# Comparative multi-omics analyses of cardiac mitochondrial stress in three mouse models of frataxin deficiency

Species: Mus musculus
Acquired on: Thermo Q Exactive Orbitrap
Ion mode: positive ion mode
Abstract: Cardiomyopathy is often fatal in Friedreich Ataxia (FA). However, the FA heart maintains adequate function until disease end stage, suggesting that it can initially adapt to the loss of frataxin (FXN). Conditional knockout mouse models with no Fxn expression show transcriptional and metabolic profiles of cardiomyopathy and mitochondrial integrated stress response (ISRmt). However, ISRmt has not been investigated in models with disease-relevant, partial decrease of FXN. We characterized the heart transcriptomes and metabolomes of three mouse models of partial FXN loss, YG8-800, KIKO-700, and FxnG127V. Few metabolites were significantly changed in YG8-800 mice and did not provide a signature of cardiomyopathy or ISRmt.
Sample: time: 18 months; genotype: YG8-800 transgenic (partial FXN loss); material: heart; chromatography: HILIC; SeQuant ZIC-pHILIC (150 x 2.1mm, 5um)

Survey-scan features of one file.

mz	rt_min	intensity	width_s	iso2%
76.076	8.65	3.4e4	6	-
247.004	8.68	2.7e5	57	-
242.115	8.68	1.9e5	9	-
241.049	8.68	6.9e4	86	-
173.092	8.68	6.6e4	9	-
249.001	8.68	4.4e4	15	-
189.087	8.68	3.6e4	6	-
182.032	8.68	3.6e4	9	-
329.006	8.70	1.3e5	14	-
222.005	8.70	7.2e4	86	-
369.212	8.70	5.8e4	14	-
223.041	8.70	4.2e4	9	-
166.051	8.72	2.6e5	132	-
183.061	8.72	1.8e5	122	-
207.078	8.72	1.1e5	114	-
124.024	8.72	1.1e5	12	-
189.123	8.72	6.8e4	6	-
206.027	8.74	2.1e5	61	-
146.081	8.74	1.2e5	11	-
343.233	8.74	6.7e4	12	-
227.070	8.74	5.2e4	65	-
144.927	8.76	9.0e4	10	-
186.995	8.76	6.5e4	5	-
122.081	8.78	4.2e5	11	-
390.259	8.78	3.6e4	7	-
103.039	8.82	1.2e5	9	-
95.024	8.82	8.2e4	6	-
292.035	8.82	8.1e4	11	-
285.129	8.82	4.7e4	12	-
200.068	8.84	1.6e5	10	-
144.065	8.84	1.3e5	12	-
506.304	8.84	1.3e5	5	-
307.222	8.84	1.1e5	6	-
162.614	8.84	8.9e4	7	-
85.028	8.84	3.7e4	14	-
445.164	8.84	2.9e4	22	-
182.115	8.86	3.4e5	11	-
345.199	8.86	1.7e5	7	-
316.079	8.86	1.0e5	6	-
212.128	8.88	1.3e5	10	-
101.060	8.88	1.0e5	11	-
74.096	8.90	2.6e5	45	-
389.345	8.90	7.6e4	11	-
207.206	8.92	3.5e5	5	-
221.186	8.92	1.5e5	6	-
245.180	8.92	1.5e5	5	-
316.067	8.92	7.0e4	19	-
104.365	8.92	5.9e4	5	-
108.081	8.92	2.8e4	17	-
226.045	8.94	3.4e5	11	-
148.114	8.94	2.4e5	11	-
208.075	8.94	1.6e5	26	-
305.097	8.94	1.3e5	10	-
147.044	8.94	1.2e5	9	-
119.049	8.94	1.1e5	9	-
184.045	8.94	1.1e5	78	-
327.080	8.94	1.0e5	9	-
270.202	8.94	9.4e4	5	-
147.117	8.94	8.4e4	9	-
201.087	8.94	5.0e4	13	-
147.114	8.94	4.9e4	5	-
392.287	8.94	4.1e4	62	-
165.054	8.96	3.3e5	11	-
123.044	8.96	1.4e5	9	-
368.056	8.96	1.4e5	9	-
286.053	8.96	7.0e4	10	-
304.175	8.96	6.9e4	59	-
118.065	8.96	5.4e4	14	-
264.071	8.96	3.7e4	11	-
306.028	8.96	2.9e4	4	-
126.102	8.99	3.0e5	4	-
265.111	8.99	7.7e4	10	-
164.067	8.99	7.1e4	21	-
140.001	8.99	4.9e4	26	-
146.111	8.99	3.6e4	5	-
423.182	8.99	2.6e4	9	-
102.091	9.01	2.1e5	9	-
112.087	9.01	1.4e5	6	-
144.102	9.01	1.0e5	10	-
199.001	9.01	6.4e4	26	-
140.037	9.01	6.2e4	12	-
116.107	9.01	5.6e4	17	-
200.023	9.01	4.4e4	27	-
239.102	9.01	3.5e4	57	-
110.060	9.01	3.4e4	44	-
208.025	9.01	3.4e4	30	-
284.003	9.01	3.1e4	8	-
246.181	9.01	2.3e4	10	-
181.028	9.03	4.1e5	181	-
291.191	9.03	7.8e4	9	-
241.049	9.03	7.1e4	34	-
227.069	9.03	5.8e4	35	-
308.047	9.03	4.7e4	14	-
261.144	9.03	3.5e4	9	-
319.054	9.03	3.3e4	41	-
248.027	9.03	3.3e4	8	-
227.048	9.03	3.1e4	9	-
398.070	9.03	2.6e4	19	-
265.052	9.03	2.5e4	18	-
351.125	9.03	2.5e4	8	-
112.050	9.03	2.5e4	46	-
222.005	9.05	5.4e4	30	-
207.028	9.05	2.6e4	25	-
100.112	9.07	9.2e4	18	-
156.102	9.07	5.5e4	10	-
160.097	9.07	4.7e4	41	-
186.995	9.07	3.3e4	39	-
244.129	9.07	3.3e4	13	-
161.092	9.09	1.5e5	10	-
176.139	9.09	6.6e4	18	-
276.155	9.09	4.9e4	10	-
131.081	9.09	4.1e4	46	-
168.946	9.09	3.7e4	38	-
249.001	9.09	3.3e4	30	-
167.055	9.09	3.3e4	25	-
200.996	9.09	2.8e4	21	-
286.996	9.09	2.7e4	21	-
193.143	9.09	2.4e4	41	-
225.072	9.11	3.2e5	39	-
109.076	9.11	1.7e5	12	-
180.105	9.11	1.1e5	50	-
146.165	9.11	1.1e5	38	-
127.100	9.11	4.3e4	9	-
203.102	9.11	4.0e4	17	-
248.004	9.11	3.3e4	27	-
142.086	9.11	3.0e4	51	-
141.102	9.11	2.8e4	26	-
112.039	9.11	2.5e4	44	-
84.081	9.14	1.2e5	14	-
134.081	9.14	4.0e4	9	-
140.053	9.14	4.0e4	10	-
211.996	9.14	3.8e4	12	-
224.088	9.14	3.6e4	26	-
202.056	9.14	3.1e4	36	-
182.032	9.14	2.9e4	39	-
272.005	9.14	2.7e4	8	-
157.097	9.14	2.3e4	42	-
411.009	9.14	2.2e4	17	-
170.970	9.16	1.6e5	9	-
192.123	9.16	5.0e4	17	-
231.028	9.16	3.6e4	9	-
96.064	9.16	3.2e4	44	-
180.069	9.16	2.9e4	8	-
382.057	9.16	2.5e4	9	-
214.099	9.16	2.3e4	44	-
107.089	9.18	4.2e5	10	-
88.076	9.18	3.7e5	13	-
171.090	9.18	1.1e5	12	-
189.134	9.18	9.4e4	20	-
153.066	9.18	5.4e4	17	-
293.109	9.18	3.3e4	9	-
230.113	9.18	3.0e4	12	-
96.068	9.18	2.7e4	10	-
214.056	9.20	1.3e5	10	-
70.065	9.20	4.1e4	16	-
134.117	9.22	5.5e4	26	-
213.123	9.22	5.1e4	49	-
317.174	9.22	3.5e4	11	-
107.083	9.22	3.1e4	14	-
106.090	9.24	5.2e4	11	-
417.150	9.24	4.5e4	12	-
219.071	9.27	6.2e4	9	-
157.061	9.27	5.8e4	17	-
178.107	9.27	5.5e4	18	-
147.076	9.27	4.4e4	17	-
157.133	9.27	4.0e4	51	-
129.102	9.27	2.7e4	52	-
224.083	9.27	2.3e4	46	-
204.098	9.29	2.5e5	12	-
140.082	9.29	5.2e4	23	-
168.077	9.29	4.7e4	35	-
117.102	9.29	3.5e4	49	-
89.071	9.29	3.3e4	42	-
88.112	9.29	3.1e4	37	-
185.092	9.29	2.6e4	41	-
386.239	9.29	2.4e4	20	-
213.098	9.31	2.6e5	78	-
197.089	9.31	2.0e5	9	-
214.090	9.31	1.2e5	168	-
198.209	9.31	1.2e5	7	-
122.071	9.31	8.3e4	21	-
131.118	9.31	7.4e4	17	-
127.086	9.31	6.5e4	46	-
154.086	9.31	4.8e4	19	-
184.063	9.31	3.3e4	16	-
277.089	9.31	3.0e4	11	-
238.992	9.31	2.8e4	12	-
112.076	9.31	2.8e4	41	-
203.015	9.33	2.8e5	13	-
203.139	9.33	6.7e4	11	-
282.068	9.33	6.4e4	16	-
345.026	9.33	4.9e4	13	-
263.023	9.33	3.7e4	15	-
260.973	9.33	3.6e4	13	-
285.018	9.33	2.9e4	9	-
224.997	9.33	2.5e4	15	-
250.051	9.36	1.0e5	32	-
378.132	9.36	4.6e4	11	-
304.050	9.36	4.1e4	15	-
162.087	9.36	3.4e4	11	-
287.992	9.36	2.9e4	11	-
307.100	9.36	2.4e4	9	-
218.113	9.38	2.3e4	13	-
112.087	9.40	3.3e5	38	-
101.071	9.40	1.3e5	49	-
103.086	9.40	1.2e5	36	-
99.055	9.40	5.7e4	46	-
125.090	9.40	3.3e4	46	-
140.068	9.40	3.1e4	21	-
173.092	9.40	2.3e4	37	-
205.068	9.42	1.4e5	12	-
174.112	9.42	6.3e4	9	-
139.050	9.42	4.9e4	17	-
120.055	9.42	3.7e4	39	-
100.039	9.42	3.5e4	44	-
115.086	9.42	3.5e4	49	-
170.048	9.42	3.1e4	11	-
92.070	9.42	2.8e4	23	-
117.066	9.45	3.8e5	12	-
132.101	9.45	2.4e5	75	-
90.091	9.45	1.4e5	41	-
146.980	9.45	6.7e4	42	-
190.107	9.45	6.6e4	26	-
143.081	9.45	5.8e4	38	-
191.102	9.45	3.2e4	11	-
128.082	9.45	3.0e4	28	-
123.079	9.45	2.7e4	41	-
260.171	9.45	2.3e4	12	-
385.128	9.47	3.0e5	11	5
127.050	9.47	2.9e5	11	-
156.065	9.47	4.2e4	11	-
407.110	9.47	4.1e4	12	-
186.087	9.47	3.0e4	34	-
297.192	9.47	3.0e4	15	-
596.216	9.47	2.9e4	9	-
429.092	9.47	2.5e4	11	-
207.097	9.47	2.3e4	8	-
144.982	9.49	1.3e5	43	-
80.948	9.49	6.0e4	46	-
245.074	9.49	3.8e4	12	-
263.160	9.49	3.8e4	9	-
405.199	9.49	3.2e4	21	-
148.993	9.49	3.2e4	41	-
177.087	9.49	2.6e4	16	-
142.948	9.49	2.4e4	27	-
151.096	9.51	8.0e4	59	-
162.076	9.51	5.2e4	17	-
105.074	9.51	4.6e4	30	-
322.909	9.51	2.4e4	41	-
183.043	9.54	2.2e5	12	-
129.066	9.54	1.2e5	13	-
227.007	9.54	7.6e4	12	-
166.053	9.56	2.4e5	9	-
86.060	9.56	6.4e4	47	-
393.297	9.56	4.8e4	24	-
188.035	9.56	4.7e4	8	-
126.022	9.56	4.7e4	28	-
252.144	9.56	4.2e4	12	-
120.102	9.56	3.3e4	38	-
210.017	9.56	2.8e4	9	-
159.113	9.56	2.7e4	43	-
247.093	9.56	2.6e4	22	-
288.191	9.58	9.1e4	10	-
126.066	9.58	3.6e4	42	-
174.087	9.58	3.0e4	12	-
169.097	9.58	2.5e4	37	-
133.074	9.60	4.0e5	4	-
276.144	9.60	2.0e5	9	-
206.102	9.60	1.6e5	8	-
247.140	9.60	5.8e4	10	-
125.107	9.60	5.2e4	47	-
270.148	9.60	4.8e4	30	-
155.081	9.60	4.1e4	41	-
149.071	9.60	3.9e4	44	-
193.002	9.60	2.8e4	29	-
231.134	9.60	2.7e4	26	-
251.185	9.60	2.6e4	48	-
186.123	9.62	1.3e5	48	-
148.097	9.62	1.2e5	10	-
457.111	9.62	9.3e4	14	-
198.112	9.62	4.0e4	46	-
153.066	9.62	3.8e4	22	-
151.086	9.62	3.3e4	42	-
167.093	9.62	3.0e4	24	-
167.082	9.62	2.7e4	42	-
290.159	9.62	2.7e4	9	-
254.080	9.64	3.1e5	9	-
276.062	9.64	1.1e5	6	-
298.044	9.64	5.4e4	8	-
195.123	9.64	4.9e4	43	-
369.224	9.64	4.4e4	9	-
236.069	9.64	4.2e4	5	-
263.061	9.64	3.7e4	9	-
150.055	9.64	3.6e4	21	-
234.108	9.64	2.4e4	9	-
760.219	9.64	2.3e4	12	-
119.060	9.64	2.3e4	35	-
276.191	9.66	3.6e5	10	-
830.126	9.66	1.6e5	8	-
179.064	9.66	5.8e4	67	-
80.049	9.66	5.0e4	50	-
237.054	9.66	4.6e4	8	-
327.008	9.66	4.1e4	37	-
852.108	9.66	3.8e4	9	-
164.136	9.66	3.7e4	48	-
298.173	9.66	3.6e4	8	-
172.169	9.66	3.5e4	46	-
198.168	9.66	3.4e4	41	-
153.102	9.66	2.8e4	18	-
190.050	9.66	2.8e4	9	-
191.164	9.66	2.7e4	43	-
102.066	9.66	2.7e4	43	-
178.035	9.66	2.4e4	5	-
199.180	9.68	7.8e4	48	-
87.350	9.68	7.1e4	10	-
165.113	9.68	6.7e4	38	-
248.169	9.68	5.6e4	56	-
198.089	9.68	5.1e4	7	-
168.123	9.68	5.0e4	5	-
345.160	9.68	4.8e4	9	-
213.159	9.68	4.3e4	19	-
166.086	9.68	4.1e4	48	-
291.702	9.68	3.7e4	30	-
107.070	9.68	3.5e4	44	-
212.091	9.68	3.2e4	5	-
171.138	9.68	2.8e4	14	-
87.349	9.68	2.8e4	7	-
176.040	9.70	3.7e5	9	-
72.055	9.70	1.7e5	6	-
344.167	9.70	1.2e5	11	-
210.054	9.70	1.0e5	9	-
939.213	9.70	8.7e4	6	-
166.097	9.70	7.9e4	49	-
169.079	9.70	7.7e4	55	-
215.157	9.70	6.8e4	54	-
96.044	9.70	6.4e4	54	-
348.070	9.70	5.9e4	9	-
277.075	9.70	5.6e4	7	-
329.092	9.70	5.4e4	6	-
164.143	9.70	5.0e4	51	-
147.055	9.70	3.8e4	10	-
362.094	9.70	2.4e4	5	-
132.037	9.73	1.8e5	7	-
230.140	9.73	1.2e5	52	-
132.051	9.73	8.6e4	9	-
239.139	9.73	6.5e4	44	-
159.157	9.73	5.5e4	13	-
263.111	9.73	5.0e4	7	-
139.087	9.73	4.2e4	51	-
190.130	9.75	2.9e5	12	-
307.109	9.75	1.7e5	9	-
917.233	9.75	1.5e5	9	-
496.215	9.75	1.1e5	5	-
365.146	9.75	9.1e4	6	-
229.227	9.75	9.1e4	28	-
411.161	9.77	1.5e5	7	-
296.065	9.77	1.3e5	7	-
438.179	9.77	8.3e4	9	-
194.084	9.77	7.8e4	40	-
536.164	9.77	5.8e4	6	-
684.202	9.77	3.8e4	16	-
362.082	9.77	3.3e4	9	-
542.231	9.79	2.6e5	7	-
350.101	9.79	2.3e5	10	-
515.212	9.79	1.7e5	8	-
605.302	9.79	1.0e5	6	-
416.184	9.79	5.2e4	7	-
72.055	9.81	3.7e5	7	-
258.123	9.81	2.3e5	7	-
259.107	9.81	9.7e4	13	-
184.073	9.83	2.7e5	11	-
132.097	9.83	2.2e5	18	-
864.449	9.83	1.5e5	6	-
679.338	9.85	1.5e5	8	-
810.406	9.85	1.2e5	14	-
782.385	9.85	6.7e4	7	-
132.091	9.87	3.9e5	12	-
863.946	9.87	3.3e5	7	-
132.059	9.89	3.5e5	14	-
787.924	9.89	1.7e5	12	-
286.131	9.89	1.3e5	14	-
230.078	9.91	1.4e5	10	-
214.067	9.91	6.9e4	11	-
170.032	9.93	3.1e5	20	-
132.446	9.93	2.8e5	16	-
177.074	9.93	1.4e5	17	-
547.268	9.95	2.8e5	22	-
984.026	9.95	2.5e5	12	-
255.093	9.95	1.7e5	21	-
354.284	9.95	4.9e4	10	-
87.055	9.97	1.7e5	6	-
132.285	9.97	1.3e5	14	-
578.415	9.99	2.2e5	7	-
124.058	9.99	1.5e5	22	-
732.877	9.99	1.5e5	8	-
809.405	10.01	3.7e5	18	-
798.414	10.01	1.6e5	8	-
929.984	10.01	1.5e5	13	-
181.028	10.01	1.4e5	22	-
128.143	10.01	1.0e5	22	-
